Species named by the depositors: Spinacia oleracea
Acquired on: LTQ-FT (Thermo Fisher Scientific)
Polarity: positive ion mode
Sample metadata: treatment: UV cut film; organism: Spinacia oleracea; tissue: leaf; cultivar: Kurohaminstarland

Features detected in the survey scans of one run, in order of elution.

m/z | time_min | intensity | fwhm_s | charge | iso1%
381.036 | 50.02 | 8.8e3 | 14 | - | -
1218.781 | 50.06 | 9.0e3 | 111 | - | -
552.835 | 50.15 | 1.3e4 | 13 | - | -
394.884 | 50.15 | 9.6e3 | 8 | - | -
309.998 | 50.18 | 2.4e4 | 15 | - | -
236.184 | 50.18 | 1.9e4 | 27 | - | -
789.760 | 50.18 | 1.1e4 | 15 | - | -
583.416 | 50.21 | 9.2e3 | 13 | - | -
311.995 | 50.25 | 8.3e3 | 64 | - | -
236.184 | 50.31 | 2.1e4 | 8 | - | -
1200.769 | 50.38 | 1.0e4 | 154 | 1 | 89
740.525 | 50.41 | 1.1e4 | 112 | 1 | 57
1121.646 | 50.41 | 1.0e4 | 222 | - | -
1105.671 | 50.41 | 1.0e4 | 96 | - | -
1488.024 | 50.44 | 1.2e4 | 74 | 1 | 109
614.257 | 50.47 | 1.4e4 | 26 | - | -
691.034 | 50.47 | 1.4e4 | 13 | - | -
789.747 | 50.47 | 1.1e4 | 17 | - | -
394.884 | 50.47 | 8.8e3 | 17 | - | -
921.366 | 50.47 | 8.8e3 | 24 | - | -
425.259 | 50.47 | 7.9e3 | 15 | - | -
308.001 | 50.50 | 3.1e4 | 20 | - | -
872.773 | 50.50 | 2.2e4 | 87 | 1 | 56
855.747 | 50.50 | 1.8e4 | 114 | 1 | 66
881.763 | 50.50 | 1.3e4 | 53 | 1 | 78
917.702 | 50.50 | 9.0e3 | 33 | 1 | 78
378.030 | 50.50 | 8.3e3 | 24 | - | -
879.747 | 50.53 | 2.3e4 | 111 | 1 | 63
691.009 | 50.53 | 1.7e4 | 13 | - | -
614.234 | 50.53 | 1.6e4 | 9 | - | -
789.721 | 50.53 | 1.4e4 | 13 | - | -
1464.025 | 50.53 | 1.3e4 | 82 | 1 | 87
1381.974 | 50.53 | 9.9e3 | 5 | - | -
921.335 | 50.53 | 9.7e3 | 14 | - | -
898.791 | 50.56 | 2.4e4 | 62 | 1 | 63
619.437 | 50.56 | 2.1e4 | 13 | 1 | 53
1382.010 | 50.56 | 9.5e3 | 26 | - | -
691.019 | 50.59 | 1.5e4 | 46 | - | -
614.245 | 50.59 | 1.4e4 | 27 | - | -
552.824 | 50.59 | 1.3e4 | 39 | - | -
394.874 | 50.59 | 1.1e4 | 13 | - | -
702.216 | 50.62 | 2.9e4 | 22 | 1 | 44
425.248 | 50.65 | 9.6e3 | 24 | - | -
667.178 | 50.68 | 9.7e3 | 22 | 1 | 42
541.283 | 50.68 | 8.6e3 | 13 | - | -
309.998 | 50.71 | 2.9e4 | 29 | - | -
614.276 | 50.71 | 8.1e3 | 15 | - | -
881.763 | 50.74 | 1.4e4 | 48 | - | -
350.118 | 50.77 | 1.5e4 | 47 | - | -
615.500 | 50.80 | 1.6e4 | 37 | 1 | 48
552.813 | 50.80 | 1.4e4 | 33 | - | -
777.553 | 50.80 | 1.0e4 | 36 | - | -
460.680 | 50.80 | 8.4e3 | 25 | - | -
794.580 | 50.83 | 3.0e4 | 39 | 1 | 55
1490.037 | 50.83 | 1.3e4 | 84 | - | -
614.260 | 50.83 | 1.2e4 | 15 | - | -
552.836 | 50.83 | 9.5e3 | 17 | - | -
540.614 | 50.86 | 2.8e4 | 39 | - | -
381.036 | 50.86 | 1.0e4 | 60 | - | -
1083.690 | 50.96 | 2.2e4 | 413 | 1 | 74
311.995 | 50.96 | 8.7e3 | 14 | - | -
1100.716 | 50.99 | 1.0e4 | 240 | - | -
202.435 | 51.01 | 9.3e3 | 8 | - | -
618.430 | 51.04 | 8.4e3 | 8 | - | -
236.184 | 51.07 | 2.3e4 | 10 | 1 | 12
601.427 | 51.07 | 1.6e4 | 10 | 1 | 46
617.421 | 51.07 | 1.3e4 | 11 | - | -
202.769 | 51.12 | 1.6e4 | 8 | - | -
236.184 | 51.20 | 2.4e4 | 20 | - | -
552.825 | 51.23 | 2.1e4 | 28 | - | -
394.879 | 51.23 | 1.7e4 | 13 | - | -
425.252 | 51.23 | 1.5e4 | 33 | - | -
502.572 | 51.23 | 1.5e4 | 18 | - | -
460.689 | 51.23 | 1.4e4 | 32 | - | -
1105.626 | 51.23 | 1.4e4 | 34 | - | -
202.430 | 51.23 | 1.1e4 | 23 | - | -
841.468 | 51.26 | 3.1e4 | 23 | 1 | 67
368.553 | 51.26 | 1.3e4 | 32 | - | -
394.863 | 51.26 | 1.2e4 | 13 | - | -
425.257 | 51.26 | 9.4e3 | 25 | - | -
921.368 | 51.26 | 8.9e3 | 9 | - | -
1213.510 | 51.26 | 8.2e3 | 17 | - | -
614.235 | 51.29 | 1.9e4 | 20 | - | -
460.694 | 51.29 | 1.1e4 | 17 | - | -
1486.036 | 51.29 | 1.0e4 | 20 | 1 | 77
368.543 | 51.29 | 9.0e3 | 25 | - | -
655.278 | 51.32 | 2.7e4 | 19 | 1 | 31
552.815 | 51.32 | 1.6e4 | 14 | - | -
789.726 | 51.32 | 1.6e4 | 12 | - | -
639.283 | 51.32 | 1.5e4 | 23 | 1 | 35
202.432 | 51.32 | 1.4e4 | 17 | - | -
394.870 | 51.32 | 1.2e4 | 15 | - | -
425.243 | 51.32 | 1.2e4 | 31 | - | -
502.558 | 51.32 | 1.1e4 | 14 | - | -
460.682 | 51.32 | 1.1e4 | 33 | - | -
1462.038 | 51.32 | 9.1e3 | 25 | 1 | 90
607.262 | 51.34 | 1.1e4 | 25 | 1 | 60
350.118 | 51.34 | 8.3e3 | 15 | - | -
614.248 | 51.40 | 2.5e4 | 30 | - | -
691.027 | 51.40 | 2.4e4 | 32 | - | -
789.741 | 51.40 | 2.1e4 | 33 | - | -
394.874 | 51.40 | 1.9e4 | 30 | - | -
502.568 | 51.40 | 1.5e4 | 28 | - | -
921.356 | 51.40 | 1.3e4 | 23 | - | -
311.995 | 51.40 | 1.1e4 | 27 | - | -
345.518 | 51.40 | 9.0e3 | 20 | - | -
614.260 | 51.46 | 2.0e4 | 13 | - | -
691.041 | 51.46 | 1.9e4 | 31 | - | -
394.886 | 51.46 | 1.2e4 | 31 | - | -
619.438 | 51.46 | 1.1e4 | 20 | - | -
394.890 | 51.46 | 1.1e4 | 19 | - | -
425.261 | 51.46 | 1.1e4 | 15 | - | -
460.699 | 51.46 | 9.9e3 | 25 | - | -
585.453 | 51.48 | 1.1e4 | 33 | 1 | 47
541.282 | 51.48 | 1.0e4 | 51 | - | -
350.117 | 51.48 | 9.4e3 | 13 | - | -
309.998 | 51.51 | 2.9e4 | 53 | 1 | 12
617.422 | 51.54 | 1.2e4 | 13 | 1 | 44
601.427 | 51.59 | 1.2e4 | 16 | 1 | 46
394.881 | 51.59 | 1.1e4 | 6 | - | -
460.692 | 51.59 | 8.8e3 | 11 | - | -
368.557 | 51.59 | 8.7e3 | 47 | - | -
691.012 | 51.64 | 1.9e4 | 14 | - | -
1250.289 | 51.64 | 8.4e3 | 77 | - | -
611.289 | 51.70 | 1.1e4 | 112 | - | -
1465.029 | 51.73 | 1.3e4 | 121 | - | -
311.995 | 51.73 | 1.0e4 | 30 | - | -
236.184 | 51.75 | 2.4e4 | 20 | - | -
789.753 | 51.78 | 1.1e4 | 26 | - | -
552.834 | 51.78 | 1.1e4 | 12 | - | -
1489.027 | 51.78 | 9.7e3 | 96 | - | -
502.578 | 51.78 | 9.5e3 | 12 | - | -
394.884 | 51.78 | 8.9e3 | 10 | - | -
460.697 | 51.78 | 8.3e3 | 10 | - | -
540.948 | 51.84 | 2.1e4 | 61 | - | -
236.184 | 51.89 | 2.2e4 | 20 | - | -
394.880 | 51.89 | 9.0e3 | 24 | - | -
309.998 | 51.92 | 3.1e4 | 49 | - | -
540.614 | 51.92 | 2.3e4 | 59 | - | -
886.559 | 51.95 | 9.4e3 | 27 | - | -
1250.793 | 51.95 | 9.2e3 | 60 | - | -
691.036 | 51.98 | 1.5e4 | 23 | - | -
350.118 | 51.98 | 1.1e4 | 30 | 1 | 28
425.259 | 51.98 | 1.0e4 | 19 | - | -
1105.671 | 52.04 | 1.4e4 | 40 | 1 | 59
691.051 | 52.04 | 1.3e4 | 9 | - | -
614.270 | 52.04 | 1.2e4 | 7 | - | -
311.995 | 52.04 | 1.1e4 | 18 | - | -
552.846 | 52.04 | 1.1e4 | 11 | - | -
789.769 | 52.04 | 8.8e3 | 9 | - | -
469.355 | 52.04 | 8.7e3 | 100 | - | -
1251.296 | 52.04 | 8.6e3 | 112 | - | -
394.892 | 52.04 | 8.4e3 | 9 | - | -
599.505 | 52.07 | 1.0e4 | 92 | - | -
614.246 | 52.14 | 1.2e4 | 20 | - | -
502.565 | 52.14 | 9.3e3 | 15 | - | -
552.818 | 52.17 | 1.1e4 | 20 | - | -
1382.001 | 52.17 | 8.7e3 | 17 | - | -
236.184 | 52.23 | 2.4e4 | 11 | - | -
691.020 | 52.23 | 1.5e4 | 20 | - | -
1491.043 | 52.23 | 1.2e4 | 84 | - | -
789.731 | 52.23 | 1.0e4 | 11 | - | -
882.766 | 52.23 | 9.7e3 | 114 | 1 | 38
614.238 | 52.29 | 1.1e4 | 15 | - | -
394.874 | 52.29 | 8.8e3 | 18 | - | -
691.007 | 52.32 | 1.3e4 | 17 | - | -
614.230 | 52.32 | 1.3e4 | 18 | - | -
552.809 | 52.32 | 1.1e4 | 17 | - | -
789.716 | 52.32 | 9.5e3 | 15 | - | -
394.866 | 52.32 | 9.0e3 | 20 | - | -
502.555 | 52.32 | 8.3e3 | 20 | - | -
921.330 | 52.32 | 8.2e3 | 18 | - | -
881.764 | 52.35 | 1.4e4 | 110 | - | -
350.117 | 52.38 | 1.1e4 | 28 | - | -
381.036 | 52.38 | 8.0e3 | 38 | - | -
691.048 | 52.44 | 1.1e4 | 6 | - | -
236.184 | 52.47 | 2.6e4 | 28 | - | -
1126.692 | 52.47 | 2.4e4 | 271 | - | -
614.276 | 52.47 | 1.2e4 | 6 | - | -
691.058 | 52.47 | 1.2e4 | 11 | - | -
552.850 | 52.47 | 9.8e3 | 8 | - | -
394.894 | 52.47 | 8.8e3 | 11 | - | -
502.592 | 52.47 | 8.1e3 | 6 | - | -
691.036 | 52.54 | 1.3e4 | 15 | - | -
614.257 | 52.54 | 1.1e4 | 13 | - | -
552.832 | 52.54 | 9.8e3 | 22 | - | -
789.748 | 52.54 | 9.6e3 | 64 | - | -
394.882 | 52.54 | 8.3e3 | 15 | - | -
311.995 | 52.60 | 8.4e3 | 30 | - | -
425.264 | 52.60 | 8.3e3 | 11 | - | -
561.838 | 52.63 | 1.6e4 | 182 | 2 | 62
1123.623 | 52.66 | 2.2e4 | 281 | 1 | 65
554.177 | 52.66 | 1.7e4 | 11 | 1 | 39
886.559 | 52.66 | 1.6e4 | 167 | - | -
601.427 | 52.66 | 9.3e3 | 20 | 1 | 50
350.117 | 52.72 | 9.9e3 | 37 | - | -
691.023 | 52.75 | 1.2e4 | 13 | - | -
425.255 | 52.75 | 8.1e3 | 26 | - | -
691.040 | 52.81 | 1.2e4 | 6 | - | -
885.556 | 52.87 | 2.7e4 | 177 | - | -
792.565 | 52.91 | 1.5e4 | 19 | 1 | 61
1039.492 | 52.91 | 1.0e4 | 39 | - | -
691.048 | 52.94 | 1.2e4 | 19 | - | -
1041.490 | 52.94 | 8.1e3 | 46 | 1 | 66
540.948 | 52.97 | 1.7e4 | 83 | - | -
460.699 | 52.97 | 8.1e3 | 55 | - | -
750.524 | 53.00 | 8.9e3 | 55 | 1 | 49
308.001 | 53.03 | 2.5e4 | 27 | 1 | 18
1038.489 | 53.03 | 1.3e4 | 44 | - | -
1269.743 | 53.09 | 1.3e4 | 18 | 1 | 75
311.995 | 53.09 | 9.0e3 | 20 | - | -
898.634 | 53.12 | 2.4e4 | 42 | - | -
309.998 | 53.15 | 2.7e4 | 89 | - | -
1040.485 | 53.15 | 1.4e4 | 49 | - | -
764.540 | 53.15 | 1.0e4 | 38 | 1 | 54
236.184 | 53.18 | 1.9e4 | 33 | - | -
614.241 | 53.18 | 1.2e4 | 57 | - | -
691.026 | 53.18 | 1.1e4 | 24 | - | -
691.028 | 53.27 | 1.1e4 | 39 | - | -
299.705 | 53.33 | 1.2e4 | 14 | 2 | 29
691.002 | 53.33 | 8.0e3 | 11 | - | -
199.807 | 53.36 | 9.8e3 | 14 | 3 | 42
614.249 | 53.39 | 1.1e4 | 11 | - | -
350.118 | 53.39 | 8.9e3 | 23 | - | -
766.549 | 53.42 | 2.2e4 | 16 | 1 | 35
311.995 | 53.42 | 8.4e3 | 32 | - | -
614.275 | 53.45 | 8.6e3 | 11 | - | -
308.001 | 53.51 | 2.4e4 | 26 | - | -
614.264 | 53.51 | 1.1e4 | 13 | - | -
552.840 | 53.51 | 9.2e3 | 17 | - | -
601.427 | 53.61 | 3.1e4 | 17 | 1 | 54
615.406 | 53.70 | 2.4e4 | 19 | 1 | 42
789.728 | 53.70 | 9.6e3 | 21 | - | -
552.818 | 53.70 | 9.3e3 | 48 | - | -
691.015 | 53.76 | 1.2e4 | 43 | - | -
552.811 | 53.89 | 1.1e4 | 10 | - | -
899.794 | 53.95 | 1.0e4 | 55 | - | -
583.416 | 53.99 | 2.3e4 | 44 | 1 | 44
565.405 | 53.99 | 1.3e4 | 18 | 1 | 39
614.260 | 53.99 | 1.2e4 | 20 | - | -
394.888 | 53.99 | 8.8e3 | 14 | - | -
502.580 | 53.99 | 8.5e3 | 18 | - | -
236.184 | 54.02 | 2.2e4 | 39 | - | -
350.117 | 54.02 | 8.5e3 | 59 | - | -
614.274 | 54.02 | 8.4e3 | 6 | - | -
311.995 | 54.05 | 8.0e3 | 28 | - | -
308.001 | 54.18 | 2.5e4 | 26 | - | -
691.068 | 54.22 | 9.4e3 | 14 | - | -
797.520 | 54.25 | 1.4e4 | 33 | 1 | 55
789.764 | 54.25 | 9.0e3 | 32 | - | -
845.591 | 54.35 | 1.3e4 | 27 | - | -
813.494 | 54.35 | 9.5e3 | 31 | - | -
876.622 | 54.35 | 9.4e3 | 24 | 1 | 48
1383.815 | 54.39 | 2.2e4 | 29 | 1 | 81
806.580 | 54.39 | 1.9e4 | 29 | 1 | 51
862.607 | 54.39 | 1.9e4 | 27 | 1 | 52
1150.570 | 54.39 | 9.7e3 | 29 | 1 | 62
859.607 | 54.42 | 2.6e4 | 27 | 1 | 48
1133.747 | 54.59 | 2.1e4 | 51 | - | -
614.284 | 54.66 | 9.7e3 | 15 | - | -
691.059 | 54.73 | 1.1e4 | 19 | - | -
614.275 | 54.73 | 1.0e4 | 15 | - | -
552.850 | 54.73 | 9.2e3 | 15 | - | -
789.776 | 54.73 | 8.0e3 | 25 | - | -
236.184 | 54.76 | 1.8e4 | 21 | - | -
747.507 | 54.76 | 1.4e4 | 20 | 1 | 42
996.629 | 54.76 | 8.6e3 | 19 | 1 | 64
1134.750 | 54.76 | 8.0e3 | 53 | 1 | 33
931.543 | 54.83 | 9.4e3 | 22 | 1 | 60
309.998 | 54.87 | 2.5e4 | 33 | - | -
896.774 | 54.97 | 2.0e4 | 16 | 1 | 57
872.772 | 54.97 | 1.3e4 | 16 | 1 | 47
1124.627 | 54.97 | 1.1e4 | 43 | - | -
203.098 | 55.06 | 3.0e4 | 7 | 3 | 40
546.280 | 55.06 | 2.9e4 | 10 | - | -
789.751 | 55.06 | 2.5e4 | 10 | - | -
552.832 | 55.06 | 2.5e4 | 8 | - | -
541.612 | 55.06 | 2.4e4 | 7 | - | -
826.414 | 55.06 | 2.3e4 | 5 | 2 | 61
540.601 | 55.06 | 2.3e4 | 6 | 3 | 80
405.466 | 55.06 | 2.0e4 | 8 | - | -
552.825 | 55.06 | 1.8e4 | 15 | - | -
921.361 | 55.06 | 1.7e4 | 12 | - | -
552.839 | 55.06 | 1.6e4 | 10 | - | -
394.882 | 55.06 | 1.5e4 | 10 | - | -
810.949 | 55.06 | 1.5e4 | 8 | - | -
834.412 | 55.06 | 1.4e4 | 6 | 2 | 96
502.581 | 55.06 | 1.4e4 | 10 | - | -
460.700 | 55.06 | 1.4e4 | 10 | - | -
270.305 | 55.06 | 1.3e4 | 6 | - | -
608.276 | 55.06 | 1.3e4 | 12 | - | -
381.036 | 55.06 | 1.2e4 | 7 | - | -
270.138 | 55.06 | 1.2e4 | 8 | - | -
614.266 | 55.06 | 1.2e4 | 25 | - | -
539.609 | 55.06 | 1.1e4 | 12 | - | -
269.806 | 55.06 | 1.0e4 | 9 | - | -
269.804 | 55.06 | 1.0e4 | 17 | - | -
368.557 | 55.06 | 1.0e4 | 12 | - | -
359.740 | 55.06 | 9.9e3 | 12 | - | -
376.033 | 55.06 | 9.7e3 | 7 | - | -
345.525 | 55.06 | 9.7e3 | 6 | - | -
743.034 | 55.06 | 9.5e3 | 6 | - | -
382.030 | 55.06 | 9.3e3 | 5 | - | -
810.347 | 55.06 | 9.3e3 | 6 | - | -
179.868 | 55.06 | 9.0e3 | 10 | - | -
378.030 | 55.06 | 8.4e3 | 7 | - | -
691.035 | 55.08 | 3.0e4 | 8 | - | -
614.256 | 55.08 | 2.9e4 | 8 | - | -
1114.558 | 55.08 | 2.4e4 | 12 | 2 | 77
691.025 | 55.08 | 2.2e4 | 15 | - | -
405.216 | 55.08 | 2.2e4 | 8 | - | -
1105.625 | 55.08 | 2.0e4 | 13 | - | -
304.645 | 55.08 | 1.9e4 | 8 | 2 | 31
502.575 | 55.08 | 1.8e4 | 8 | - | -
1080.224 | 55.08 | 1.7e4 | 8 | 3 | 207
615.406 | 55.08 | 1.7e4 | 6 | - | -
394.886 | 55.08 | 1.7e4 | 8 | - | -
405.708 | 55.08 | 1.7e4 | 10 | - | -
1382.014 | 55.08 | 1.6e4 | 13 | - | -
270.143 | 55.08 | 1.5e4 | 10 | - | -
460.695 | 55.08 | 1.5e4 | 8 | - | -
425.257 | 55.08 | 1.4e4 | 8 | - | -
394.878 | 55.08 | 1.4e4 | 15 | - | -
425.262 | 55.08 | 1.4e4 | 6 | - | -
553.263 | 55.08 | 1.3e4 | 6 | - | -
843.455 | 55.08 | 1.3e4 | 5 | - | -
394.869 | 55.08 | 1.2e4 | 14 | - | -
269.801 | 55.08 | 1.2e4 | 8 | - | -
1451.817 | 55.08 | 1.2e4 | 23 | 1 | 54
359.737 | 55.08 | 1.1e4 | 13 | - | -
607.267 | 55.08 | 1.1e4 | 10 | - | -
539.596 | 55.08 | 1.1e4 | 12 | - | -
368.560 | 55.08 | 1.1e4 | 8 | - | -
359.733 | 55.08 | 1.1e4 | 10 | - | -
270.310 | 55.08 | 1.1e4 | 8 | - | -
614.227 | 55.08 | 1.1e4 | 12 | - | -
812.913 | 55.08 | 1.0e4 | 6 | - | -
460.677 | 55.08 | 9.8e3 | 10 | - | -
570.327 | 55.08 | 9.6e3 | 13 | - | -
1118.621 | 55.08 | 9.0e3 | 5 | - | -
215.843 | 55.08 | 8.3e3 | 19 | - | -
691.000 | 55.08 | 8.1e3 | 15 | - | -
368.548 | 55.08 | 8.0e3 | 15 | - | -
534.938 | 55.11 | 2.6e4 | 8 | 3 | 57
614.248 | 55.11 | 2.3e4 | 17 | - | -
789.740 | 55.11 | 1.9e4 | 15 | - | -
425.253 | 55.11 | 1.4e4 | 12 | - | -
502.569 | 55.11 | 1.3e4 | 15 | - | -
460.690 | 55.11 | 1.2e4 | 19 | - | -
368.553 | 55.11 | 1.0e4 | 13 | - | -
267.951 | 55.16 | 2.0e4 | 16 | - | -
265.954 | 55.16 | 1.8e4 | 12 | - | -
691.014 | 55.16 | 1.5e4 | 19 | - | -
552.818 | 55.16 | 1.4e4 | 15 | - | -
614.239 | 55.16 | 1.4e4 | 24 | - | -
425.247 | 55.16 | 1.2e4 | 15 | - | -
394.873 | 55.16 | 1.2e4 | 10 | - | -
460.684 | 55.16 | 1.2e4 | 15 | - | -
404.707 | 55.16 | 8.3e3 | 10 | - | -
203.098 | 55.19 | 1.1e4 | 7 | - | -
691.050 | 55.25 | 1.1e4 | 12 | - | -
270.145 | 55.31 | 1.9e4 | 13 | 3 | 26
808.410 | 55.31 | 1.9e4 | 7 | 1 | 57
626.346 | 55.31 | 1.9e4 | 19 | - | -
821.404 | 55.31 | 1.8e4 | 16 | - | -
270.313 | 55.31 | 1.7e4 | 9 | - | -
1218.565 | 55.31 | 1.3e4 | 53 | 1 | 37
1450.816 | 55.31 | 1.3e4 | 19 | - | -
680.350 | 55.31 | 1.3e4 | 7 | - | -
394.879 | 55.31 | 1.2e4 | 13 | - | -
405.216 | 55.31 | 1.1e4 | 11 | 2 | 25
405.467 | 55.31 | 1.0e4 | 9 | - | -
270.143 | 55.31 | 9.4e3 | 9 | 3 | 53
801.905 | 55.31 | 8.3e3 | 7 | 2 | 73
394.870 | 55.31 | 8.2e3 | 9 | - | -
810.448 | 55.31 | 7.9e3 | 9 | 2 | 101
308.001 | 55.54 | 1.8e4 | 53 | 1 | 16
270.313 | 55.54 | 1.0e4 | 10 | - | -
812.422 | 55.92 | 1.2e4 | 41 | - | -
270.145 | 55.92 | 1.2e4 | 11 | - | -
818.417 | 55.92 | 1.1e4 | 17 | - | -
203.098 | 55.92 | 1.0e4 | 11 | - | -
270.313 | 55.92 | 8.8e3 | 19 | - | -
